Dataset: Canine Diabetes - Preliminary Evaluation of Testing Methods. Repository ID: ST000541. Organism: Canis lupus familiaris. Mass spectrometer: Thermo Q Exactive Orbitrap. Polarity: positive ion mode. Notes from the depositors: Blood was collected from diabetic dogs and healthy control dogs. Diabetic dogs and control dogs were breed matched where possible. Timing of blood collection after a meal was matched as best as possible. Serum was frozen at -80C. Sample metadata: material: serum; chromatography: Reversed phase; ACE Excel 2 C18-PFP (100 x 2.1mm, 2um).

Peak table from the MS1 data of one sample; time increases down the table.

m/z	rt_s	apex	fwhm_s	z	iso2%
91.0082	875	2.9e5	2	-	-
163.0749	875	5.4e5	6	1	-
89.0080	875	4.5e5	1	-	-
365.1345	875	3.2e5	6	1	-
343.1529	875	3.0e5	6	1	-
703.5723	875	2.1e5	99	-	-
526.4298	876	2.3e5	6	1	-
89.5066	876	6.6e5	2	-	-
111.0381	877	6.0e5	10	-	-
332.6723	877	5.0e5	4	2	-
104.1068	878	5.7e5	4	1	-
320.1664	878	4.8e5	3	2	-
310.1614	878	4.2e5	5	-	-
321.1645	878	1.9e5	3	2	-
546.3516	878	1.3e6	4	1	6
90.5258	878	4.7e5	2	-	-
85.0759	878	3.2e5	1	-	-
309.6625	878	3.0e5	5	-	-
552.3290	878	2.6e5	3	2	-
311.1609	878	1.3e6	5	2	-
312.1588	878	4.7e5	5	2	-
424.3619	878	2.6e5	3	1	-
331.6744	878	1.1e6	5	2	-
302.1749	878	2.5e5	4	-	-
89.5065	878	5.9e5	2	-	-
89.0080	880	4.6e5	2	-	-
92.5031	881	2.2e5	2	-	-
89.5065	881	6.3e5	2	-	-
482.4037	881	5.3e5	7	1	-
91.0083	881	2.8e5	3	-	-
89.0080	882	4.3e5	2	-	-
90.5258	882	4.9e5	3	-	-
313.1423	882	3.5e5	2	1	-
209.0689	882	2.9e5	2	2	-
275.2572	882	2.0e5	2	1	-
229.5822	882	4.1e5	2	2	-
205.0854	883	9.3e5	2	1	-
89.5065	883	6.0e5	1	-	-
380.3358	883	4.9e5	2	1	-
89.5065	884	6.9e5	1	-	-
89.0080	884	4.6e5	1	-	-
109.0224	884	4.3e5	9	-	-
228.2315	884	2.3e5	3	1	-
92.5031	884	2.7e5	4	-	-
89.5065	885	6.7e5	2	-	-
91.0083	885	2.9e5	4	-	-
438.3777	885	8.8e5	7	-	-
443.3330	885	3.8e5	4	1	-
85.0760	886	1.2e6	1	-	-
89.0080	886	4.6e5	2	-	-
113.0705	886	2.1e5	1	-	-
439.3810	886	2.4e5	6	1	-
256.2990	887	3.1e5	9	1	-
89.0080	887	4.5e5	1	-	-
89.5065	887	6.8e5	1	-	-
91.0080	887	2.7e5	2	-	-
89.0080	888	4.9e5	1	-	-
92.5031	888	2.6e5	11	-	-
336.3095	888	6.0e5	2	1	-
319.2831	888	2.7e5	3	1	-
480.1559	888	3.8e5	3	1	32
341.2651	888	3.2e5	2	1	-
463.1293	889	4.6e5	3	1	29
445.1189	889	4.5e5	3	1	29
485.1112	889	2.0e5	3	1	30
89.5065	889	6.1e5	3	-	-
286.3095	890	3.2e5	4	-	-
394.3515	890	1.1e6	8	1	4
377.3248	891	3.7e5	5	1	-
91.0083	891	2.8e5	3	-	-
399.3068	891	5.8e5	5	-	-
89.5065	891	6.6e5	2	-	-
89.0080	891	5.1e5	4	-	-
85.0759	892	4.5e5	2	-	-
81.5203	892	3.4e5	2	-	-
424.3408	892	9.2e5	3	1	5
89.0080	892	4.2e5	2	-	-
110.9899	892	2.8e5	12	-	-
89.5065	894	6.0e5	1	-	-
111.0526	894	2.3e5	2	-	-
350.3253	895	9.6e5	6	1	4
85.0759	895	5.0e5	1	-	-
81.5203	895	3.2e5	2	-	-
275.2572	895	2.0e5	2	1	-
355.2806	895	4.5e5	7	1	-
333.2985	895	4.0e5	6	-	-
89.0080	895	4.9e5	2	-	-
109.0224	896	4.2e5	21	-	-
92.5030	896	3.0e5	1	-	-
110.9886	896	2.7e5	6	-	-
284.9100	896	2.0e5	94	-	-
89.0080	896	4.7e5	2	-	-
304.2981	896	3.1e5	3	1	-
574.5750	896	2.1e5	3	1	-
111.0385	897	6.7e5	9	-	-
91.0082	897	2.6e5	1	-	-
108.5176	897	2.4e5	144	-	-
71.0853	897	3.5e5	2	-	-
245.2943	897	2.2e5	5	-	-
89.5065	897	6.0e5	2	-	-
81.5204	897	2.7e5	1	-	-
92.5031	897	2.6e5	3	-	-
84.0574	897	2.5e5	3	-	-
120.0253	898	1.1e6	8	-	-
71.0852	898	3.2e5	1	-	-
89.5065	898	5.9e5	6	-	-
121.0230	898	4.6e5	8	-	-
110.0230	898	3.4e5	13	-	-
81.5203	899	3.0e5	3	-	-
89.0080	899	4.9e5	6	-	-
85.0759	899	3.4e5	1	-	-
111.0505	899	2.8e5	18	-	-
242.1766	900	2.3e5	3	-	-
84.0574	901	2.0e5	1	-	-
91.0082	901	3.2e5	2	-	-
92.5031	901	2.5e5	1	-	-
74.0600	901	3.4e5	15	-	-
81.5203	901	2.8e5	2	-	-
111.1165	902	2.5e5	2	-	-
199.1685	902	3.6e5	3	1	-
110.9891	902	2.6e5	7	-	-
81.0447	903	1.8e5	10	-	-
85.0759	903	8.8e5	1	-	-
89.5065	904	5.9e5	2	-	-
89.0080	904	4.7e5	1	-	-
90.5258	904	3.6e5	4	-	-
85.0759	904	3.2e5	1	-	-
91.0083	904	3.0e5	6	-	-
81.5204	904	2.6e5	1	-	-
394.3514	905	3.9e5	6	1	-
92.5031	906	2.5e5	13	-	-
355.2826	907	7.4e5	3	1	-
81.5203	907	2.9e5	5	-	-
247.1313	907	2.6e5	2	2	-
263.2359	907	1.8e5	3	1	-
349.1996	907	2.4e5	2	1	-
113.0705	907	2.9e5	1	-	-
103.0864	907	2.6e5	3	-	-
81.0447	907	2.2e5	13	-	-
110.9894	907	2.7e5	1	-	-
85.0759	908	5.5e5	1	-	-
300.2887	908	3.3e5	3	1	-
89.5065	909	5.3e5	8	-	-
89.0080	909	4.8e5	5	-	-
91.0083	909	3.0e5	2	-	-
110.0229	910	2.5e5	3	-	-
85.0759	910	4.7e5	1	-	-
91.0079	910	2.5e5	1	-	-
81.5203	911	2.6e5	2	-	-
443.2391	911	2.5e5	2	1	-
125.0959	911	4.1e5	2	1	-
438.2839	912	2.3e5	2	1	-
81.5203	912	2.4e5	6	-	-
89.0080	912	4.1e5	2	-	-
91.0083	913	2.9e5	2	-	-
113.0704	913	3.1e5	1	-	-
85.0759	914	1.0e6	1	-	-
429.2599	914	2.7e5	3	1	-
103.0863	914	2.0e5	1	-	-
407.2778	914	5.5e5	2	1	7
110.0230	914	2.2e5	1	-	-
92.5030	914	2.2e5	1	-	-
89.0080	915	4.2e5	1	-	-
89.5065	915	4.9e5	3	-	-
113.0705	915	3.5e5	1	-	-
103.0863	915	2.0e5	1	-	-
85.0759	916	7.2e5	1	-	-
92.5031	916	2.8e5	7	-	-
356.3509	916	2.5e5	3	1	-
355.2830	917	1.0e6	2	1	4
263.2360	917	3.0e5	2	-	-
337.2724	917	2.3e5	2	1	-
85.0759	917	1.1e6	1	-	-
226.6180	917	3.6e5	2	2	-
113.0704	917	3.1e5	1	-	-
247.1314	917	7.4e5	2	2	-
89.0080	917	4.6e5	2	-	-
110.9893	917	2.7e5	6	-	-
248.1288	917	2.6e5	2	2	-
111.0507	918	3.0e5	15	-	-
91.0083	918	3.1e5	9	-	-
89.5066	918	5.0e5	7	-	-
89.0080	918	4.2e5	1	-	-
110.0230	918	2.5e5	4	-	-
81.5203	918	2.0e5	1	-	-
110.9895	919	2.9e5	1	-	-
113.0705	919	4.8e5	1	-	-
99.0552	919	4.1e5	1	-	-
103.0864	919	3.1e5	1	-	-
128.1179	919	1.8e5	1	-	-
303.2308	919	2.1e5	2	1	-
89.0080	920	4.4e5	2	-	-
109.0224	920	3.2e5	54	-	-
81.5203	921	2.1e5	5	-	-
110.0230	921	2.3e5	4	-	-
356.3510	921	2.2e5	3	1	-
89.0080	923	4.5e5	3	-	-
113.0704	923	2.9e5	1	-	-
92.5031	923	2.4e5	2	-	-
432.7580	924	2.0e5	83	-	-
